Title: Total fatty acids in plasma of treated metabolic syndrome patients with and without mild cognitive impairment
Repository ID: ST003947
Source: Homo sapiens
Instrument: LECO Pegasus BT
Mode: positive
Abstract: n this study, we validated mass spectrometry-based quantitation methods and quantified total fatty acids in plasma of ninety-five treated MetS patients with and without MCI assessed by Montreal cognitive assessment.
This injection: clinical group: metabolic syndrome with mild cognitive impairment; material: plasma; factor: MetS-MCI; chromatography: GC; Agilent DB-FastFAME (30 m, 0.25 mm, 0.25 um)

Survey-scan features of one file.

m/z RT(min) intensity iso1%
74.015 7.38 8.6e1 -
67.054 13.62 1.8e4 -
67.054 14.40 5.1e4 -
95.085 14.40 3.3e4 -
